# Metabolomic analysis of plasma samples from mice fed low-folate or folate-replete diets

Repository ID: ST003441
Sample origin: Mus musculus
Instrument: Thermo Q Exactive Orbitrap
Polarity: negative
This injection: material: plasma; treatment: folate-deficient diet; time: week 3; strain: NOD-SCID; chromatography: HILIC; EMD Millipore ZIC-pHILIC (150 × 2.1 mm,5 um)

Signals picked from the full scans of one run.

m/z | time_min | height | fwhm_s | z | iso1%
124.046 | 9.46 | 4.9e4 | 16 | - | -
231.088 | 9.46 | 4.7e4 | 40 | - | -
668.032 | 9.46 | 3.7e4 | 8 | - | -
585.126 | 9.46 | 3.6e4 | 12 | - | -
124.011 | 9.48 | 3.2e5 | 14 | 1 | 13
113.036 | 9.48 | 2.9e5 | 14 | - | -
499.052 | 9.48 | 2.5e5 | 9 | 1 | 13
214.833 | 9.48 | 2.4e5 | 118 | - | -
124.045 | 9.48 | 1.3e5 | 7 | - | -
257.078 | 9.48 | 1.1e5 | 11 | - | -
391.104 | 9.48 | 1.0e5 | 11 | - | -
461.158 | 9.48 | 8.2e4 | 14 | - | -
646.051 | 9.48 | 7.6e4 | 10 | - | -
771.067 | 9.48 | 5.9e4 | 9 | - | -
411.985 | 9.48 | 5.2e4 | 11 | - | -
124.016 | 9.48 | 5.1e4 | 15 | - | -
187.098 | 9.48 | 3.8e4 | 20 | - | -
485.026 | 9.48 | 3.7e4 | 10 | - | -
213.041 | 9.48 | 3.5e4 | 51 | - | -
342.135 | 9.48 | 3.1e4 | 16 | - | -
473.163 | 9.50 | 1.6e5 | 12 | 1 | 21
363.092 | 9.50 | 1.0e5 | 13 | - | -
488.106 | 9.50 | 9.6e4 | 11 | - | -
303.234 | 9.50 | 6.3e4 | 37 | - | -
227.024 | 9.50 | 5.8e4 | 13 | - | -
171.030 | 9.50 | 5.7e4 | 15 | - | -
337.092 | 9.50 | 3.3e4 | 21 | - | -
522.036 | 9.50 | 3.2e4 | 9 | - | -
212.835 | 9.52 | 2.4e5 | 116 | - | -
125.005 | 9.52 | 1.9e5 | 16 | - | -
266.089 | 9.52 | 1.6e5 | 13 | - | -
243.018 | 9.52 | 8.3e4 | 8 | - | -
189.077 | 9.52 | 7.7e4 | 25 | - | -
236.078 | 9.52 | 4.7e4 | 20 | - | -
558.989 | 9.52 | 4.0e4 | 9 | - | -
425.040 | 9.52 | 3.9e4 | 12 | - | -
409.100 | 9.52 | 3.9e4 | 33 | - | -
376.969 | 9.52 | 3.2e4 | 9 | - | -
135.971 | 9.52 | 3.0e4 | 21 | - | -
401.947 | 9.54 | 1.1e5 | 16 | - | -
419.958 | 9.54 | 7.9e4 | 15 | - | -
216.810 | 9.54 | 4.9e4 | 7 | - | -
273.008 | 9.54 | 4.1e4 | 19 | - | -
310.130 | 9.54 | 3.4e4 | 66 | - | -
124.013 | 9.56 | 2.2e5 | 15 | - | -
278.043 | 9.56 | 2.0e5 | 12 | - | -
201.041 | 9.56 | 1.4e5 | 31 | - | -
164.000 | 9.56 | 1.3e5 | 16 | - | -
298.972 | 9.56 | 8.4e4 | 13 | - | -
299.970 | 9.56 | 7.8e4 | 13 | - | -
310.997 | 9.56 | 7.0e4 | 9 | - | -
202.120 | 9.56 | 6.8e4 | 13 | - | -
206.011 | 9.56 | 6.5e4 | 22 | - | -
218.011 | 9.56 | 6.0e4 | 12 | - | -
305.012 | 9.56 | 5.3e4 | 19 | - | -
153.028 | 9.56 | 5.0e4 | 15 | - | -
199.025 | 9.56 | 4.5e4 | 31 | - | -
300.026 | 9.56 | 3.5e4 | 6 | - | -
167.035 | 9.56 | 3.3e4 | 19 | - | -
141.056 | 9.56 | 3.2e4 | 19 | - | -
144.067 | 9.58 | 6.4e4 | 18 | - | -
219.809 | 9.58 | 3.9e4 | 9 | - | -
222.044 | 9.60 | 1.4e5 | 11 | - | -
453.928 | 9.60 | 1.0e5 | 16 | - | -
220.808 | 9.60 | 8.8e4 | 12 | - | -
174.829 | 9.60 | 7.7e4 | 12 | - | -
538.145 | 9.60 | 7.0e4 | 15 | - | -
229.036 | 9.60 | 6.2e4 | 66 | - | -
215.812 | 9.60 | 4.6e4 | 9 | - | -
449.108 | 9.60 | 3.9e4 | 18 | - | -
170.834 | 9.62 | 3.2e5 | 13 | - | -
168.837 | 9.62 | 2.3e5 | 11 | - | -
172.831 | 9.62 | 1.7e5 | 12 | - | -
313.052 | 9.62 | 5.9e4 | 17 | - | -
216.811 | 9.62 | 5.9e4 | 8 | - | -
218.812 | 9.62 | 5.9e4 | 13 | - | -
269.965 | 9.62 | 5.1e4 | 11 | - | -
209.935 | 9.62 | 4.4e4 | 19 | - | -
222.805 | 9.62 | 3.6e4 | 8 | - | -
148.992 | 9.62 | 3.3e4 | 12 | - | -
145.051 | 9.64 | 2.7e5 | 12 | - | -
225.100 | 9.64 | 1.7e5 | 12 | - | -
218.807 | 9.64 | 6.0e4 | 13 | - | -
301.059 | 9.64 | 4.7e4 | 14 | - | -
169.088 | 9.64 | 4.3e4 | 77 | - | -
217.812 | 9.64 | 4.0e4 | 6 | - | -
214.811 | 9.64 | 3.8e4 | 13 | - | -
293.099 | 9.64 | 3.7e4 | 13 | - | -
141.017 | 9.64 | 3.2e4 | 13 | - | -
364.890 | 9.64 | 3.2e4 | 11 | - | -
280.980 | 9.64 | 3.2e4 | 8 | - | -
255.052 | 9.64 | 3.2e4 | 11 | - | -
221.013 | 9.64 | 3.1e4 | 15 | - | -
292.892 | 9.66 | 1.2e5 | 18 | - | -
99.045 | 9.66 | 7.3e4 | 12 | - | -
156.944 | 9.66 | 7.0e4 | 20 | - | -
162.961 | 9.66 | 6.5e4 | 11 | - | -
265.020 | 9.66 | 5.2e4 | 14 | - | -
298.990 | 9.66 | 4.7e4 | 17 | - | -
103.004 | 9.66 | 3.8e4 | 26 | - | -
313.114 | 9.66 | 3.7e4 | 11 | - | -
207.037 | 9.68 | 5.8e4 | 14 | - | -
268.902 | 9.68 | 3.8e4 | 18 | - | -
323.063 | 9.68 | 3.7e4 | 26 | - | -
280.904 | 9.68 | 3.1e4 | 18 | - | -
174.963 | 9.68 | 3.0e4 | 18 | - | -
324.094 | 9.70 | 2.1e5 | 11 | 1 | 14
288.910 | 9.70 | 9.1e4 | 18 | - | -
166.030 | 9.70 | 5.7e4 | 9 | - | -
188.940 | 9.70 | 4.7e4 | 17 | - | -
134.973 | 9.70 | 3.9e4 | 12 | - | -
140.979 | 9.70 | 3.9e4 | 19 | - | -
204.914 | 9.70 | 3.7e4 | 13 | - | -
199.098 | 9.70 | 3.6e4 | 65 | - | -
217.083 | 9.72 | 2.1e5 | 11 | 1 | 10
243.063 | 9.72 | 1.9e5 | 12 | - | -
193.036 | 9.72 | 1.7e5 | 19 | - | -
272.087 | 9.72 | 1.5e5 | 9 | - | -
204.052 | 9.72 | 8.7e4 | 11 | - | -
329.031 | 9.72 | 8.7e4 | 9 | - | -
243.052 | 9.72 | 6.8e4 | 20 | - | -
239.065 | 9.72 | 5.0e4 | 12 | - | -
358.881 | 9.72 | 4.1e4 | 13 | - | -
199.073 | 9.72 | 3.9e4 | 12 | - | -
286.912 | 9.74 | 1.8e5 | 19 | - | -
251.032 | 9.74 | 1.8e5 | 9 | - | -
210.932 | 9.74 | 1.7e5 | 22 | - | -
261.073 | 9.74 | 6.8e4 | 12 | - | -
281.088 | 9.74 | 5.2e4 | 9 | - | -
399.115 | 9.74 | 3.8e4 | 6 | - | -
370.870 | 9.74 | 3.4e4 | 13 | - | -
258.071 | 9.74 | 3.3e4 | 7 | - | -
134.048 | 9.74 | 3.2e4 | 7 | - | -
288.106 | 9.76 | 1.3e5 | 9 | - | -
161.057 | 9.76 | 1.0e5 | 14 | - | -
234.922 | 9.76 | 7.8e4 | 14 | - | -
231.982 | 9.76 | 7.1e4 | 9 | - | -
86.025 | 9.76 | 5.6e4 | 15 | - | -
208.009 | 9.76 | 4.5e4 | 11 | - | -
169.051 | 9.76 | 3.8e4 | 32 | - | -
284.990 | 9.76 | 3.6e4 | 11 | - | -
136.041 | 9.76 | 3.4e4 | 24 | - | -
287.912 | 9.76 | 3.3e4 | 14 | - | -
180.031 | 9.76 | 3.1e4 | 11 | - | -
235.067 | 9.78 | 1.6e5 | 8 | - | -
446.153 | 9.78 | 1.6e5 | 9 | - | -
337.968 | 9.78 | 1.2e5 | 9 | - | -
233.925 | 9.78 | 1.2e5 | 14 | - | -
238.109 | 9.78 | 1.1e5 | 95 | - | -
144.028 | 9.78 | 9.6e4 | 12 | - | -
329.125 | 9.78 | 8.8e4 | 64 | - | -
337.079 | 9.78 | 7.0e4 | 18 | - | -
236.031 | 9.78 | 6.0e4 | 12 | - | -
205.072 | 9.78 | 5.7e4 | 27 | - | -
166.010 | 9.78 | 5.0e4 | 12 | - | -
72.009 | 9.78 | 4.9e4 | 9 | - | -
144.016 | 9.78 | 4.6e4 | 9 | - | -
159.993 | 9.78 | 4.0e4 | 11 | - | -
275.024 | 9.78 | 3.3e4 | 5 | - | -
77.970 | 9.78 | 3.1e4 | 17 | - | -
355.979 | 9.80 | 2.0e5 | 9 | 1 | 16
279.998 | 9.80 | 8.5e4 | 8 | - | -
308.043 | 9.80 | 7.2e4 | 13 | - | -
182.013 | 9.80 | 6.5e4 | 9 | - | -
77.029 | 9.80 | 5.8e4 | 11 | - | -
253.042 | 9.80 | 3.9e4 | 8 | - | -
238.040 | 9.80 | 3.6e4 | 7 | - | -
292.085 | 9.80 | 3.4e4 | 11 | - | -
148.062 | 9.80 | 3.2e4 | 6 | - | -
282.008 | 9.82 | 1.8e5 | 9 | - | -
340.068 | 9.82 | 1.3e5 | 13 | 1 | 30
265.083 | 9.82 | 1.1e5 | 12 | - | -
279.000 | 9.82 | 8.7e4 | 11 | 1 | 30
238.128 | 9.82 | 4.8e4 | 25 | - | -
556.167 | 9.82 | 4.8e4 | 12 | - | -
136.992 | 9.82 | 4.8e4 | 66 | - | -
219.052 | 9.82 | 4.8e4 | 49 | - | -
293.080 | 9.82 | 4.6e4 | 9 | - | -
307.115 | 9.82 | 4.2e4 | 21 | - | -
200.057 | 9.82 | 4.1e4 | 35 | - | -
388.015 | 9.82 | 4.1e4 | 8 | - | -
259.083 | 9.82 | 3.0e4 | 14 | - | -
139.007 | 9.84 | 3.4e5 | 26 | - | -
211.025 | 9.84 | 3.2e5 | 11 | 1 | 11
189.041 | 9.84 | 1.5e5 | 31 | - | -
203.057 | 9.84 | 1.0e5 | 26 | - | -
382.101 | 9.84 | 9.2e4 | 11 | - | -
273.071 | 9.84 | 7.1e4 | 7 | - | -
146.039 | 9.84 | 5.0e4 | 8 | - | -
295.053 | 9.84 | 4.7e4 | 5 | - | -
301.114 | 9.86 | 1.3e5 | 9 | - | -
175.062 | 9.86 | 1.1e5 | 19 | - | -
260.078 | 9.86 | 4.9e4 | 14 | - | -
896.909 | 9.86 | 4.6e4 | 21 | 2 | 113
293.043 | 9.86 | 3.7e4 | 11 | - | -
233.067 | 9.86 | 3.6e4 | 58 | - | -
397.989 | 9.88 | 1.6e5 | 9 | - | -
107.067 | 9.88 | 1.4e5 | 9 | - | -
194.906 | 9.88 | 1.3e5 | 75 | - | -
191.057 | 9.88 | 1.2e5 | 72 | - | -
488.163 | 9.88 | 1.1e5 | 12 | - | -
326.026 | 9.88 | 4.8e4 | 21 | - | -
184.002 | 9.88 | 4.6e4 | 9 | - | -
157.015 | 9.88 | 3.5e4 | 15 | - | -
102.056 | 9.90 | 3.1e5 | 11 | - | -
147.043 | 9.90 | 2.3e5 | 11 | - | -
205.036 | 9.90 | 1.8e5 | 13 | - | -
321.096 | 9.90 | 1.5e5 | 8 | - | -
320.012 | 9.90 | 1.1e5 | 11 | - | -
208.021 | 9.90 | 7.8e4 | 12 | - | -
231.052 | 9.90 | 7.1e4 | 24 | - | -
404.003 | 9.90 | 6.2e4 | 12 | - | -
343.078 | 9.90 | 6.0e4 | 8 | - | -
494.177 | 9.90 | 5.6e4 | 12 | - | -
131.077 | 9.90 | 4.8e4 | 7 | - | -
337.063 | 9.90 | 4.6e4 | 7 | - | -
216.052 | 9.90 | 4.5e4 | 21 | - | -
299.104 | 9.90 | 4.4e4 | 8 | - | -
327.109 | 9.90 | 4.0e4 | 13 | - | -
259.046 | 9.90 | 3.4e4 | 56 | - | -
172.993 | 9.90 | 3.1e4 | 53 | - | -
151.057 | 9.91 | 3.0e5 | 11 | - | -
343.124 | 9.91 | 2.8e5 | 8 | 1 | 12
315.082 | 9.91 | 1.4e5 | 8 | - | -
389.003 | 9.91 | 7.5e4 | 12 | - | -
321.085 | 9.91 | 6.8e4 | 13 | - | -
132.080 | 9.91 | 5.8e4 | 12 | - | -
214.035 | 9.91 | 5.5e4 | 13 | - | -
311.026 | 9.91 | 5.3e4 | 12 | - | -
244.060 | 9.91 | 4.8e4 | 18 | - | -
568.246 | 9.91 | 4.5e4 | 5 | - | -
408.021 | 9.91 | 4.3e4 | 11 | - | -
167.108 | 9.91 | 4.3e4 | 67 | - | -
321.142 | 9.91 | 4.1e4 | 5 | - | -
359.045 | 9.91 | 3.8e4 | 5 | - | -
365.059 | 9.91 | 3.6e4 | 6 | - | -
298.047 | 9.91 | 3.5e4 | 15 | - | -
133.046 | 9.91 | 3.4e4 | 7 | - | -
363.148 | 9.91 | 3.4e4 | 7 | - | -
169.124 | 9.91 | 3.3e4 | 76 | - | -
250.020 | 9.91 | 3.2e4 | 9 | - | -
132.030 | 9.93 | 2.4e5 | 5 | - | -
349.138 | 9.93 | 1.8e5 | 8 | - | -
365.106 | 9.93 | 1.8e5 | 7 | - | -
175.025 | 9.93 | 1.7e5 | 16 | - | -
516.205 | 9.93 | 1.5e5 | 13 | 1 | 24
385.177 | 9.93 | 1.3e5 | 9 | 1 | 23
371.120 | 9.93 | 8.8e4 | 8 | - | -
175.086 | 9.93 | 6.4e4 | 12 | - | -
235.046 | 9.93 | 5.1e4 | 26 | - | -
152.053 | 9.93 | 4.9e4 | 9 | - | -
357.134 | 9.93 | 4.5e4 | 7 | - | -
343.112 | 9.93 | 4.1e4 | 7 | - | -
129.033 | 9.93 | 3.4e4 | 8 | - | -
273.992 | 9.93 | 3.3e4 | 7 | - | -
247.094 | 9.95 | 3.0e5 | 11 | - | -
348.054 | 9.95 | 2.9e5 | 12 | 1 | 13
306.077 | 9.95 | 1.9e5 | 35 | - | -
182.059 | 9.95 | 9.7e4 | 18 | - | -
426.032 | 9.95 | 9.2e4 | 11 | - | -
393.149 | 9.95 | 6.5e4 | 11 | - | -
233.013 | 9.95 | 6.0e4 | 11 | - | -
309.081 | 9.95 | 5.2e4 | 30 | - | -
183.030 | 9.95 | 5.1e4 | 18 | - | -
354.153 | 9.95 | 4.4e4 | 11 | - | -
178.060 | 9.95 | 4.1e4 | 8 | - | -
356.040 | 9.95 | 3.8e4 | 11 | - | -
252.037 | 9.95 | 3.5e4 | 9 | - | -
387.141 | 9.95 | 3.4e4 | 6 | - | -
214.069 | 9.95 | 3.3e4 | 7 | - | -
177.041 | 9.97 | 1.9e5 | 18 | - | -
236.063 | 9.97 | 1.7e5 | 13 | - | -
283.105 | 9.97 | 1.7e5 | 11 | - | -
157.062 | 9.97 | 7.4e4 | 12 | - | -
212.045 | 9.97 | 6.8e4 | 12 | - | -
139.040 | 9.97 | 6.7e4 | 26 | - | -
300.050 | 9.99 | 3.0e5 | 11 | - | -
302.035 | 9.99 | 5.9e4 | 13 | - | -
363.133 | 9.99 | 4.7e4 | 14 | - | -
230.046 | 9.99 | 4.5e4 | 13 | - | -
254.061 | 9.99 | 3.5e4 | 11 | - | -
185.057 | 9.99 | 3.3e4 | 8 | - | -
174.049 | 10.01 | 8.5e4 | 11 | - | -
245.013 | 10.03 | 1.3e5 | 13 | - | -
329.109 | 10.03 | 7.9e4 | 7 | - | -
267.073 | 10.03 | 6.5e4 | 12 | - | -
268.050 | 10.03 | 4.4e4 | 15 | - | -
175.038 | 10.03 | 3.9e4 | 9 | - | -
115.040 | 10.05 | 3.2e5 | 15 | - | -
115.004 | 10.05 | 1.8e5 | 14 | - | -
142.051 | 10.05 | 9.4e4 | 14 | - | -
182.044 | 10.05 | 8.7e4 | 9 | - | -
334.119 | 10.05 | 5.7e4 | 8 | - | -
186.041 | 10.05 | 5.2e4 | 14 | - | -
247.046 | 10.05 | 3.7e4 | 33 | - | -
307.080 | 10.05 | 3.7e4 | 17 | - | -
177.093 | 10.05 | 3.2e4 | 91 | - | -
88.041 | 10.07 | 3.4e5 | 14 | - | -
119.017 | 10.07 | 1.2e5 | 11 | - | -
218.067 | 10.07 | 9.7e4 | 13 | - | -
297.071 | 10.07 | 7.4e4 | 8 | - | -
352.998 | 10.07 | 5.0e4 | 12 | - | -
272.884 | 10.07 | 4.0e4 | 45 | - | -
159.023 | 10.09 | 2.8e5 | 11 | - | -
136.038 | 10.09 | 2.3e5 | 11 | - | -
92.048 | 10.09 | 1.9e5 | 12 | - | -
292.061 | 10.09 | 1.7e5 | 7 | - | -
187.025 | 10.09 | 1.6e5 | 22 | - | -
479.158 | 10.09 | 1.3e5 | 11 | - | -
474.147 | 10.09 | 1.3e5 | 11 | 1 | 22
388.984 | 10.09 | 1.2e5 | 11 | - | -
383.974 | 10.09 | 1.2e5 | 12 | - | -
199.016 | 10.09 | 9.4e4 | 11 | - | -
265.057 | 10.09 | 9.2e4 | 14 | - | -
287.050 | 10.09 | 8.3e4 | 7 | - | -
119.030 | 10.09 | 6.9e4 | 11 | - | -
136.044 | 10.09 | 6.0e4 | 11 | - | -
133.028 | 10.09 | 5.7e4 | 11 | - | -
174.997 | 10.09 | 3.8e4 | 8 | - | -
154.013 | 10.11 | 2.7e5 | 11 | - | -
194.005 | 10.11 | 8.0e4 | 11 | - | -
139.045 | 10.11 | 7.9e4 | 11 | - | -
243.063 | 10.11 | 5.7e4 | 12 | - | -
311.007 | 10.11 | 4.7e4 | 8 | - | -
305.996 | 10.11 | 4.5e4 | 11 | - | -
259.977 | 10.11 | 3.3e4 | 5 | - | -
264.987 | 10.11 | 3.2e4 | 8 | - | -
156.031 | 10.13 | 1.5e5 | 19 | - | -
404.939 | 10.13 | 4.5e4 | 8 | - | -
199.025 | 10.13 | 3.5e4 | 28 | - | -
341.110 | 10.15 | 2.2e5 | 14 | 1 | 15
192.989 | 10.15 | 1.2e5 | 11 | - | -
513.124 | 10.15 | 5.2e4 | 7 | - | -
382.095 | 10.15 | 3.2e4 | 7 | - | -
139.007 | 10.17 | 3.3e5 | 34 | - | -
326.962 | 10.17 | 1.9e5 | 8 | - | -
248.984 | 10.17 | 1.5e5 | 8 | - | -
212.963 | 10.17 | 1.2e5 | 8 | - | -
243.049 | 10.17 | 7.2e4 | 18 | - | -
221.067 | 10.17 | 6.6e4 | 17 | - | -
155.035 | 10.17 | 5.6e4 | 27 | - | -
202.036 | 10.17 | 4.3e4 | 12 | - | -
211.002 | 10.17 | 4.0e4 | 12 | - | -
624.148 | 10.17 | 3.9e4 | 15 | - | -
229.012 | 10.19 | 3.1e5 | 11 | - | -
254.034 | 10.19 | 8.6e4 | 10 | - | -
241.095 | 10.19 | 6.8e4 | 14 | - | -
311.902 | 10.19 | 4.0e4 | 31 | - | -
170.834 | 10.19 | 3.8e4 | 19 | - | -
506.173 | 10.19 | 3.8e4 | 10 | - | -
369.105 | 10.21 | 1.0e5 | 13 | - | -
268.086 | 10.21 | 9.6e4 | 10 | - | -
154.999 | 10.21 | 3.5e4 | 11 | - | -
147.041 | 10.23 | 3.9e4 | 12 | - | -
235.954 | 10.23 | 3.5e4 | 25 | - | -
203.835 | 10.25 | 2.4e5 | 120 | - | -
429.126 | 10.25 | 1.9e5 | 10 | 1 | 16
308.099 | 10.25 | 8.7e4 | 11 | - | -
288.910 | 10.25 | 6.3e4 | 25 | - | -
293.891 | 10.25 | 6.2e4 | 24 | - | -
338.023 | 10.25 | 6.0e4 | 13 | - | -
209.013 | 10.25 | 5.0e4 | 17 | - | -
312.900 | 10.25 | 3.9e4 | 23 | - | -
316.982 | 10.25 | 3.5e4 | 8 | - | -
155.947 | 10.27 | 1.7e5 | 26 | 1 | 19
286.913 | 10.27 | 1.6e5 | 20 | - | -
73.030 | 10.27 | 1.5e5 | 21 | - | -
234.922 | 10.27 | 1.0e5 | 25 | - | -
370.870 | 10.27 | 7.4e4 | 24 | - | -
467.142 | 10.27 | 6.6e4 | 15 | - | -
416.000 | 10.27 | 5.2e4 | 12 | - | -
114.902 | 10.27 | 4.5e4 | 87 | - | -
363.984 | 10.27 | 3.6e4 | 18 | - | -
190.018 | 10.29 | 8.0e4 | 25 | - | -
318.069 | 10.29 | 6.6e4 | 11 | - | -
295.068 | 10.29 | 6.1e4 | 19 | - | -
294.889 | 10.29 | 4.6e4 | 25 | - | -
648.203 | 10.29 | 3.6e4 | 15 | - | -
141.020 | 10.29 | 3.6e4 | 36 | - | -
296.087 | 10.31 | 2.1e5 | 12 | 1 | 11
78.959 | 10.31 | 9.9e4 | 20 | - | -
166.015 | 10.31 | 9.5e4 | 10 | - | -
122.025 | 10.31 | 6.1e4 | 12 | - | -
190.036 | 10.31 | 4.7e4 | 21 | - | -
411.091 | 10.31 | 4.7e4 | 31 | - | -
313.932 | 10.31 | 4.4e4 | 27 | - | -
210.029 | 10.33 | 2.3e5 | 10 | - | -
112.041 | 10.33 | 1.5e5 | 21 | - | -
185.057 | 10.33 | 1.5e5 | 10 | - | -
256.094 | 10.33 | 5.9e4 | 8 | - | -
136.937 | 10.33 | 3.7e4 | 33 | - | -
192.019 | 10.33 | 3.5e4 | 8 | - | -
346.008 | 10.33 | 3.2e4 | 17 | - | -
338.896 | 10.33 | 3.1e4 | 46 | - | -
260.918 | 10.33 | 3.1e4 | 46 | - | -
193.036 | 10.35 | 2.0e5 | 14 | - | -
203.068 | 10.35 | 1.9e5 | 10 | - | -
232.011 | 10.35 | 1.3e5 | 11 | - | -
225.050 | 10.35 | 6.4e4 | 11 | - | -
181.015 | 10.35 | 5.0e4 | 15 | - | -
